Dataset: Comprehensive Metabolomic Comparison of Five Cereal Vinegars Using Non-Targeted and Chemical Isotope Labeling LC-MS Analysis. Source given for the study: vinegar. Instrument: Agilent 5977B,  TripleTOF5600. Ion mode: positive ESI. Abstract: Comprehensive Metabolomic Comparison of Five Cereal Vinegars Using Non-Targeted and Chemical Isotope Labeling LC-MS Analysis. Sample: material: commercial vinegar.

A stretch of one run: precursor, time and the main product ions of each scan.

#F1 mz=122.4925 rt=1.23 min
m/z,Int. (%)
102.9413,100
82.0137,38
68.9859,30
80.9364,23
103.9443,19
62.9662,16
120.9555,11
113.9662,11
61.0117,10
104.9448,10
80.9737,10
99.9610,8
53.0213,7
67.9989,6
120.9487,5
106.9732,5
79.0601,4
67.0246,4
77.0360,3
74.9862,3
59.0534,3
54.9445,2

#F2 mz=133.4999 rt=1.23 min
m/z,Int. (%)
70.0673,100
68.9853,20
102.9435,15
104.9386,4
88.0404,4
69.9858,4
68.0514,4
71.0710,3
103.9446,3
86.9951,2
120.9549,2
70.0315,2
118.9199,2
110.0728,2
116.0746,1
53.0418,1
60.0496,1

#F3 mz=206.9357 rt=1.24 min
m/z,Int. (%)
142.9238,100
126.9276,92
144.9373,71
160.9319,66
188.9225,49
102.9458,35
160.9000,30
118.9205,28
170.9263,26
68.9828,19
162.9384,19
114.9929,16
142.0827,15
136.9223,12
120.9623,11
188.9359,10
158.8980,9
56.9682,9
84.0847,9
56.0548,7
80.9743,7
161.9376,6

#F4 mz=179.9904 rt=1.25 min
m/z,Int. (%)
102.9441,100
120.9532,45
143.9697,22
130.9504,11
148.9601,11
138.9642,7
142.9202,6
142.9284,5
161.9743,4
139.9519,4
161.9860,3
118.9207,3
170.9218,2
160.9309,2
103.9422,2
120.9136,2
156.9765,2

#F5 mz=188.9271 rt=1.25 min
m/z,Int. (%)
84.0823,100
142.9207,42
67.0549,20
56.0523,17
130.0840,17
126.9258,15
160.9307,14
60.0839,9
58.0711,7
102.9423,7
170.9228,6
129.0224,4
70.0701,3
69.0625,3
68.9851,3
56.9672,2
188.9274,2
86.9935,2

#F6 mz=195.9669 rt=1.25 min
m/z,Int. (%)
118.9205,100
136.9314,63
102.9443,22
149.9860,19
124.0446,13
120.9560,11
142.9252,9
102.9242,6
98.9842,3
95.0533,3
110.0102,2

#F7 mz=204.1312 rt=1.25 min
m/z,Int. (%)
103.9461,100
121.9549,63
102.9450,44
120.9512,34
84.0813,30
162.9755,28
149.9489,22
142.9252,16
138.9629,12
144.9698,9
143.9681,6
129.1057,6
148.9612,3
96.9914,3

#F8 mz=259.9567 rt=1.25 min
m/z,Int. (%)
218.9312,100
200.9203,78
182.9085,74
120.9522,42
102.9437,34
228.9268,23
210.9187,15
148.9583,13
104.1056,8
118.9200,8
100.9858,7
125.0017,6
186.0799,6
136.9293,6
126.9972,6
156.0725,6
105.1119,5
223.8933,5
86.0994,5
184.0726,5
130.9539,4
70.0677,4

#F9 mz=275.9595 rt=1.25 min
m/z,Int. (%)
188.9274,100
144.9341,40
126.9304,34
160.9329,32
136.9309,30
234.9325,28
84.0832,27
142.9202,25
258.0084,19
70.0695,16
178.0049,15
142.9297,15
239.9975,14
198.8844,13
192.1015,13
178.9458,12
252.9455,11
216.8963,10
215.1084,10
185.9769,9
160.9488,9
80.0515,8

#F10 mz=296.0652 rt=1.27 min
m/z,Int. (%)
296.0633,100
236.9916,83
104.1091,80
71.0718,21
86.0986,20
60.0839,15
56.0556,9
134.0228,7
86.1059,5
71.0787,3
70.0635,2

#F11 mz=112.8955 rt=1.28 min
m/z,Int. (%)
95.0604,100
68.0515,97
81.0478,35
54.0373,22
83.0629,21
69.0578,15
95.0244,12
96.0627,10
82.0529,9
67.0429,8
55.0419,4
53.0089,4
112.8990,3

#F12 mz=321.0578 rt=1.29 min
m/z,Int. (%)
321.0582,100
140.0646,30
205.0648,24
210.0138,15
141.0721,15
164.9260,14
203.0586,11
263.0777,9
118.0871,6
112.8975,6
97.0817,5
114.8931,2
112.8912,2

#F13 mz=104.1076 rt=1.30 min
m/z,Int. (%)
58.0674,100
60.0824,26
104.1045,15
59.0747,6
56.0516,4
69.0343,2
87.0431,2
57.8901,1

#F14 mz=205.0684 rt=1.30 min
m/z,Int. (%)
205.0666,100
142.0784,25
70.0678,12
72.0835,10
55.0566,7
82.0690,4
144.0670,2
133.0731,2

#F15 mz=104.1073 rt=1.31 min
m/z,Int. (%)
58.0671,100
60.0825,28
104.1050,14
59.0744,6
56.0516,5
69.0336,2
87.0443,1
59.8982,1

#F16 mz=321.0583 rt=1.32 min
m/z,Int. (%)
321.0584,100
228.9828,20
118.0852,16
136.9323,16
204.1162,10
96.9228,10
209.0911,7
168.0614,7
204.0786,6
118.9258,5
167.0803,4
189.0320,3
303.0719,3
206.0389,2
140.0690,2
58.0679,2
204.0876,2
204.1017,2
171.0271,1
303.0835,1
70.0696,1
156.0374,1

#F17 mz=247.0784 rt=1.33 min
m/z,Int. (%)
118.0872,100
70.0675,61
130.0975,29
247.0793,18
112.0873,18
58.0685,12
59.0759,9
72.0828,7
188.0916,5
71.0509,4
104.1080,3
55.0572,3
175.1183,3
60.0581,2
142.0863,2
116.0701,1
148.0581,1
115.0902,1
158.0903,1

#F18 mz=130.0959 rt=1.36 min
m/z,Int. (%)
70.0675,100
84.0822,39
56.0527,23
68.0513,8
55.0575,4
67.0566,4
112.0878,2
71.0514,2
82.0671,2
84.0450,2
69.0585,2
60.0577,1
85.0672,1

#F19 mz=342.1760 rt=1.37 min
m/z,Int. (%)
72.0824,100
118.0873,81
164.0594,26
210.0616,20
342.1720,16
55.0576,14
245.1158,14
70.0673,11
192.0502,8
306.0963,8
135.0280,8
140.0693,7
324.1574,6
112.0777,6
192.0961,6
210.1151,6
168.0676,6
212.9952,5
189.0693,5
307.1448,5
306.1321,5
192.0627,5

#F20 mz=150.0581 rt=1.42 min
m/z,Int. (%)
61.0132,100
56.0521,60
133.0309,11
74.0256,9
104.0529,9
87.0271,8
102.0560,6
58.9970,3
72.0045,3
84.0449,3
108.0433,3
70.9960,3
74.0601,2
121.0740,2
57.0373,2
80.0509,2
85.0274,2
81.0489,2
66.0346,2
85.0100,2
67.0377,1
75.0289,1

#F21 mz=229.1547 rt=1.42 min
m/z,Int. (%)
229.1530,100
70.0669,91
142.0855,81
96.0812,14
58.0673,12
60.0822,7
114.0536,7
124.0737,5
68.0512,5
170.0798,4
114.0907,4
137.1080,3
183.1127,3
116.0705,2
98.0608,2
140.0352,2
126.0920,2
69.0596,2
95.0617,2
54.0367,1
211.1052,1
212.0931,1

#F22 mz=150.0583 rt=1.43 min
m/z,Int. (%)
61.0131,100
56.0523,69
74.0243,11
133.0316,10
87.0265,9
104.0533,9
102.0557,7
72.0049,4
70.9967,4
84.0439,3
74.0612,3
58.9984,3
150.0593,2
85.0308,2
57.0357,2
121.0749,2
134.0822,2
85.0125,1
81.0549,1
67.0411,1
122.0570,1
122.0773,1

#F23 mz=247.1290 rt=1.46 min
m/z,Int. (%)
86.0977,100
69.0720,24
72.0826,21
130.0864,19
84.0822,15
55.0574,7
56.0524,6
57.0590,4
86.0597,4
144.1193,3
247.1300,3
73.0861,3
118.0876,3
134.0427,2
187.0886,2
130.0481,2
144.0577,2
84.0462,2
201.1147,2
67.0562,2
162.0894,2
156.0715,2

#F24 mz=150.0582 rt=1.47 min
m/z,Int. (%)
61.0136,100
56.0528,67
74.0259,12
104.0542,9
133.0325,9
87.0283,8
102.0555,6
70.9955,4
74.0627,4
58.9961,3
65.0407,2
135.0799,2
80.0508,2
81.0568,2
133.0745,2
132.0665,2
131.0599,2
93.0565,2
72.0028,2
107.0720,2
79.0556,1
85.0152,1

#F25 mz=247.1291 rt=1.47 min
m/z,Int. (%)
86.0980,100
69.0720,24
72.0831,17
84.0828,12
130.0856,11
55.0583,5
56.0536,4
171.0915,4
57.0598,3
84.0460,3
247.1298,3
148.0622,3
118.0863,2
134.0425,2
73.0851,2
88.0397,2
67.0562,2
185.1060,2
58.0686,2
156.0617,2
70.0677,1
82.0656,1

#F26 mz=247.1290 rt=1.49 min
m/z,Int. (%)
86.0977,100
72.0830,29
69.0715,24
130.0861,17
84.0816,14
55.0565,9
84.0463,8
217.0972,7
56.0544,6
185.1121,6
57.0611,4
73.0842,4
102.0551,4
70.0651,4
171.0878,4
183.1152,4
201.1264,4
148.0545,3
132.1050,3
118.0827,3
130.0504,3
229.0433,3

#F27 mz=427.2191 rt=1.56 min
m/z,Int. (%)
121.0650,100
138.0917,27
273.1081,12
102.0564,11
143.1174,8
144.0647,8
129.0661,8
84.0458,6
171.1133,6
116.0721,6
290.1298,5
427.2191,5
103.0559,5
147.0758,4
93.0706,4
91.0560,3
409.1876,3
290.1740,3
77.0414,2
72.0821,2
205.1214,2
298.1081,2

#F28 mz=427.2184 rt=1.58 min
m/z,Int. (%)
121.0647,100
138.0912,22
273.1036,14
144.0635,12
102.0573,10
86.0971,8
129.0686,8
116.0726,8
272.1284,7
215.1446,7
187.1435,5
290.1699,5
409.1568,5
272.1609,5
230.1284,4
290.1812,4
142.1248,4
295.1358,4
93.0712,3
84.0468,3
77.0391,3
147.0787,3

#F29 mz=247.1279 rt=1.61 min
m/z,Int. (%)
86.0981,100
69.0733,15
171.0903,15
72.0839,13
132.1038,12
219.1250,11
217.0982,11
84.0471,10
158.0843,9
70.0669,9
201.1008,8
229.1108,8
84.0796,8
95.0638,8
187.0911,8
56.0525,7
183.1074,7
143.0617,6
169.0736,6
201.1120,6
157.0771,5
96.0431,5

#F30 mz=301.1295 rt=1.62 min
m/z,Int. (%)
301.1323,100
110.0703,51
228.1122,26
136.0772,22
273.1281,18
83.0617,16
82.0539,15
148.0763,14
70.0678,14
149.1099,13
166.0766,12
181.1006,11
211.0827,10
122.0632,10
91.0571,10
119.0491,9
81.0431,9
190.0766,9
199.1050,9
146.0570,9
144.0740,9
283.1299,8

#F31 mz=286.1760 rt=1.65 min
m/z,Int. (%)
70.0671,100
169.1329,45
86.0977,20
286.1747,14
132.1034,14
72.0828,10
197.1274,10
271.0782,7
199.0978,7
187.1070,7
211.1445,6
98.9863,5
227.1006,5
198.0884,4
189.1264,4
112.0753,3
268.1094,3
155.0514,3
86.0655,3
240.1202,3
171.0677,3
156.0845,3

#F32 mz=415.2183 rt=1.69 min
m/z,Int. (%)
209.0929,100
181.0966,53
70.0674,19
226.1185,16
284.1237,15
144.1015,14
190.1054,10
132.1019,6
86.0970,6
84.0476,5
213.1296,5
215.1368,4
261.1314,3
116.0750,3
210.0846,2
331.1321,2
203.1413,2
263.1226,2
173.0873,2
397.2632,2
379.1515,2
369.1967,2

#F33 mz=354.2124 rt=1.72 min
m/z,Int. (%)
132.1023,100
86.0982,92
207.1120,11
253.1154,3
96.0462,2
308.1246,2
115.0772,2
336.1213,2
69.0714,2
318.1371,2
178.0569,2
336.1499,1
162.0617,1
152.0746,1
336.1774,1
214.0778,1
136.0392,1
265.0721,1
134.0690,1
225.1023,1
292.1151,1

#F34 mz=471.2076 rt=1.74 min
m/z,Int. (%)
227.1040,100
356.1432,66
471.2115,56
199.1085,40
70.0678,29
245.1017,25
453.1804,23
213.1268,17
339.1244,16
356.1938,14
181.0917,13
407.1559,12
453.2336,12
328.1430,12
116.0722,12
168.0674,11
210.0792,11
231.0998,10
215.1368,10
245.1195,10
241.0765,9
195.0748,9

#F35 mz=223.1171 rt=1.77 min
m/z,Int. (%)
191.0003,100
207.0321,99
153.0403,38
136.0150,31
69.0360,17
85.0309,12
73.0306,11
162.9700,10
115.0380,10
205.0963,10
97.0282,9
133.0115,9
57.0360,9
164.9855,9
110.0364,9
81.0348,9
71.0161,8
181.1004,7
135.0941,7
205.1374,7
55.0313,7
118.9961,6

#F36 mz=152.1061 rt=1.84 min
m/z,Int. (%)
81.0350,100
53.0419,35
51.0269,5
77.0393,4
106.0647,3
124.1115,3
70.0671,2
79.0558,2
108.0811,2
124.0437,2
134.0600,2
116.0485,1
50.0187,1
123.0902,1
136.0799,1
134.0950,1
133.0529,1
91.0519,1
96.0436,1
94.0307,1
68.0547,1
80.0515,1

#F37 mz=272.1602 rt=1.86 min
m/z,Int. (%)
70.0674,100
173.0923,71
116.0704,70
72.0824,33
127.0867,23
55.0557,16
215.1377,14
272.1634,8
197.0870,7
155.0804,7
193.1063,6
152.0730,6
138.0537,5
236.0698,5
254.1373,5
254.1015,4
230.1296,4
212.0882,4
166.0470,4
186.0918,4
169.1367,3
99.0953,3

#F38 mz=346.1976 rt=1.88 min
m/z,Int. (%)
86.0974,100
185.1642,87
72.0827,47
233.1118,31
213.1604,23
69.0722,11
55.0575,7
144.1015,3
70.0671,2
329.1477,2
120.0791,2
214.1025,2
57.0600,2
300.0903,2
157.1672,2
210.0885,2
300.1370,2
282.1079,2
134.0406,2
145.0748,1
183.0781,1
300.1649,1

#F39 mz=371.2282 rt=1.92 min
m/z,Int. (%)
173.0923,100
70.0669,44
266.9980,38
72.0823,22
171.1498,19
250.9655,16
355.0678,12
281.0464,9
73.0474,9
248.9856,6
222.9353,5
164.1043,4
285.0117,4
265.0121,4
265.0289,4
199.1381,4
178.9641,3
133.0119,3
353.1372,3
235.0104,3
353.1870,3
55.0592,3

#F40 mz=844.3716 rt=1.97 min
m/z,Int. (%)
227.1025,100
453.1978,79
392.1807,40
166.0865,30
120.0814,5
618.2601,4
209.0938,4
618.2115,3
181.0984,2
116.0704,2
391.2146,2
392.1110,1

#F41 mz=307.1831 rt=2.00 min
m/z,Int. (%)
243.1155,100
261.1206,94
200.0549,53
233.1012,46
217.0907,39
212.1585,38
211.1442,33
289.1273,32
85.0790,31
184.1498,31
163.0415,29
200.0660,27
289.0602,26
72.0850,26
278.1400,25
261.0868,24
246.1094,24
99.0963,23
221.0846,22
213.0631,22
159.0942,21
127.0852,21

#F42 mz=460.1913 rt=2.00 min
m/z,Int. (%)
232.0974,100
187.0850,78
234.0964,74
188.0889,50
120.0798,49
233.0907,47
166.0839,44
164.0700,43
215.0734,43
146.0569,31
197.0621,28
227.1116,25
165.0738,20
169.0652,18
371.1353,17
158.0585,16
216.0739,15
118.0668,13
295.0825,11
442.2279,11
116.0731,10
193.0338,10

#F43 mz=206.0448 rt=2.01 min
m/z,Int. (%)
206.0433,100
188.0333,44
116.0485,36
132.0427,36
89.0389,33
104.0488,25
160.0375,23
144.0437,18
77.0389,16
105.0332,12
81.0337,8
114.0326,8
63.0254,7
51.0277,5
134.0556,5
160.0772,4
178.0488,4
164.0704,4
136.0384,3
160.0666,3
146.0584,3
75.0269,3

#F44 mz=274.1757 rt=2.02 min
m/z,Int. (%)
86.0978,100
157.1335,48
242.0838,26
243.0901,13
185.1307,9
166.0652,8
214.0896,8
69.0714,7
72.0831,6
198.0922,5
161.0876,4
201.0473,4
228.1019,4
225.0786,3
167.0785,3
169.0840,3
228.0603,3
246.0964,2
129.0754,2
70.0695,2
180.0833,2
202.0913,2

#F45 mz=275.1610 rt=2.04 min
m/z,Int. (%)
130.0859,100
84.0821,79
55.0577,13
56.0528,11
145.0773,6
172.0881,5
72.0818,5
275.1610,4
67.0564,3
82.0666,3
86.0979,2
87.1008,2
257.1064,2
57.0732,2
203.0801,2
229.1506,2
70.0674,1
183.0923,1
102.0923,1
173.0921,1
147.0930,1
88.1126,1

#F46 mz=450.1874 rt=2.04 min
m/z,Int. (%)
178.0853,100
224.0914,61
132.0796,32
450.1928,5
130.0635,4
285.1040,3
242.1845,3
432.1668,2
227.1007,2
206.1095,2
103.0550,2
117.0580,2
432.1477,2
366.1982,2
192.0738,2
150.0874,1
239.0970,1
128.0683,1
105.0712,1
228.1015,1
166.0890,1
370.1925,1

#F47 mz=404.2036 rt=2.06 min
m/z,Int. (%)
144.1015,100
404.2003,25
243.1718,22
271.1648,16
98.0988,12
275.1100,11
358.0961,10
72.0844,7
320.2017,7
86.0955,7
145.0746,7
254.0916,6
179.0836,6
137.0538,6
70.0692,6
233.1104,6
229.1620,6
84.0838,5
120.0811,5
233.0910,5
358.1458,5
88.0376,5

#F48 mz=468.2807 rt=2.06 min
m/z,Int. (%)
242.1867,100
225.1612,46
197.1681,11
242.1105,9
166.0838,6
141.1038,6
86.1000,5
311.1602,5
450.1696,5
350.1251,4
178.0870,4
221.1044,3
152.1447,3
311.1279,3
84.0823,2
113.1092,2
224.0939,2
216.0564,2
363.1761,2
335.1547,2
177.0666,2
251.1105,2

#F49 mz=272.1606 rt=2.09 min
m/z,Int. (%)
116.0713,100
72.0826,97
70.0665,91
129.1021,78
184.1078,19
55.0578,12
86.0979,12
157.0967,11
187.0648,8
212.0959,8
254.1082,8
254.0812,8
240.0965,8
168.0721,7
150.0822,7
164.0840,6
130.0448,6
136.0782,5
148.0955,5
56.0531,5
254.1007,4
196.0788,4

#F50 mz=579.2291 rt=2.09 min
m/z,Int. (%)
178.0865,100
224.0912,90
356.1441,36
116.0706,26
132.0802,22
195.0772,5
70.0691,4
167.0814,4
213.0893,3
130.0666,3
241.0835,3
276.1684,3
223.0833,2
259.1365,2
276.1791,2
353.1273,2
84.0428,2
227.1083,2
252.0965,2
181.0933,1
256.1133,1
346.1432,1

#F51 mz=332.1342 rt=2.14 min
m/z,Int. (%)
86.0980,100
185.1651,76
72.0826,57
213.1592,21
233.1497,10
55.0579,10
215.1384,9
69.0720,8
314.2121,5
120.0663,3
74.0615,2
144.1027,2
314.1046,2
85.0279,2
57.0595,2
200.1109,1
157.1704,1
233.1072,1
175.0984,1
56.0528,1
157.1342,1
229.1210,1

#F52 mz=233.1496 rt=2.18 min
m/z,Int. (%)
74.0618,100
86.0978,83
56.0523,38
132.1021,23
187.1435,21
57.0359,19
69.0715,9
169.1337,7
58.0680,7
77.0402,6
152.1068,6
189.0746,5
142.1208,5
233.1478,5
121.0654,5
84.0480,5
70.0687,4
130.0634,4
113.0697,4
74.0281,4
187.0893,4
143.1164,3

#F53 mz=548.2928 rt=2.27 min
m/z,Int. (%)
219.1315,100
132.1036,28
251.1549,24
530.1968,23
173.1332,23
280.0392,17
333.1427,16
217.1084,15
312.1718,13
213.1229,13
302.1107,12
201.1223,12
347.1077,12
246.1449,11
225.1277,11
316.1290,10
546.4485,10
226.1325,9
121.0633,8
330.1997,8
504.2205,6
212.0827,6

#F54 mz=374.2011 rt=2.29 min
m/z,Int. (%)
223.1437,100
231.1328,16
239.1768,15
132.0667,13
224.1475,13
209.0576,13
356.1339,10
86.0615,9
267.1625,9
356.1707,8
70.0676,7
144.1042,6
358.0767,6
281.1085,6
244.0995,6
150.1177,6
356.2354,6
217.0831,6
374.1976,6
251.9578,6
218.0208,6
294.1404,6

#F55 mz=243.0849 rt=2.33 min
m/z,Int. (%)
98.0976,100
215.0812,97
197.1244,47
70.0668,30
147.0460,26
175.0624,23
151.1217,22
197.0487,14
130.0565,14
83.0623,13
228.0966,11
142.0727,11
200.0531,10
95.0596,10
202.0712,9
169.0707,8
162.0598,8
114.0525,8
199.0753,8
84.0796,7
213.0620,7
129.0643,6

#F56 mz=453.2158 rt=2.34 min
m/z,Int. (%)
213.1238,100
214.1237,88
453.2186,26
70.0673,26
435.1746,23
71.0698,13
84.0451,11
435.2169,9
116.0723,9
130.0888,9
239.1003,8
136.0779,8
292.1319,8
267.1345,7
212.0997,7
224.0659,7
129.0677,6
221.0897,6
225.0943,6
240.0962,5
241.0974,5
407.1620,4

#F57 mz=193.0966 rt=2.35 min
m/z,Int. (%)
193.0951,100
147.0910,54
175.0835,45
134.0786,40
148.0480,26
119.0531,23
135.0886,18
161.0730,17
133.0728,14
106.0558,11
176.0364,10
166.0683,10
163.0820,10
70.0668,10
176.0915,7
132.0677,6
131.0587,6
95.0570,6
65.0414,5
149.0732,5
51.0293,5
118.0566,4

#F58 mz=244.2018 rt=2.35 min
m/z,Int. (%)
86.0987,100
199.1824,17
69.0715,12
183.0649,8
99.1026,6
98.0966,6
198.1350,5
70.0675,5
131.1196,5
199.0987,5
188.0677,4
84.0518,4
57.0610,3
185.0848,3
198.0706,3
91.0539,3
216.1052,3
127.0569,3
168.0777,3
153.0618,3
86.0588,2
144.0822,2

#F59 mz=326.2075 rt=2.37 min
m/z,Int. (%)
213.1251,100
70.0672,87
183.1479,19
116.0708,18
211.1461,16
86.0980,16
326.2028,9
132.0867,5
195.1120,5
181.0900,5
98.0606,4
308.1582,4
308.1225,4
262.1208,4
176.0782,3
84.0470,3
234.0788,3
151.0673,3
209.0609,3
126.0535,2
162.0948,2
218.0906,2

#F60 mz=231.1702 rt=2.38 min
m/z,Int. (%)
86.0976,100
69.0723,43
72.0829,10
57.0603,6
56.0531,4
185.1066,3
118.0869,3
231.1682,3
58.0679,2
171.0922,2
70.0682,2
185.1691,1

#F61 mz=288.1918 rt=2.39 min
m/z,Int. (%)
72.0829,100
86.0978,99
185.1640,59
189.1241,34
55.0569,24
166.0619,9
257.0999,8
213.1630,6
144.0993,5
185.0329,5
84.0826,5
185.0923,4
184.0780,4
212.1013,4
129.1020,4
256.1019,4
242.0853,4
145.0980,3
141.0986,3
194.0933,3
242.1041,3
170.0448,3

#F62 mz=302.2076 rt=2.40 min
m/z,Int. (%)
86.0974,100
72.0825,82
185.1640,43
69.0721,16
55.0576,16
213.1584,14
203.1385,12
189.1235,12
57.0602,3
157.1684,2
56.0527,1
114.0915,1

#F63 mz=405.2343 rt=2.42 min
m/z,Int. (%)
203.1380,100
86.0976,55
132.1019,45
130.0858,25
175.1096,16
143.1162,15
189.1200,13
157.1292,12
185.0987,10
226.1590,10
298.1747,9
387.1960,8
74.0633,8
187.1385,7
203.0970,6
387.1803,6
147.0922,6
157.0974,5
197.1214,5
167.0801,5
254.1547,5
70.0630,5
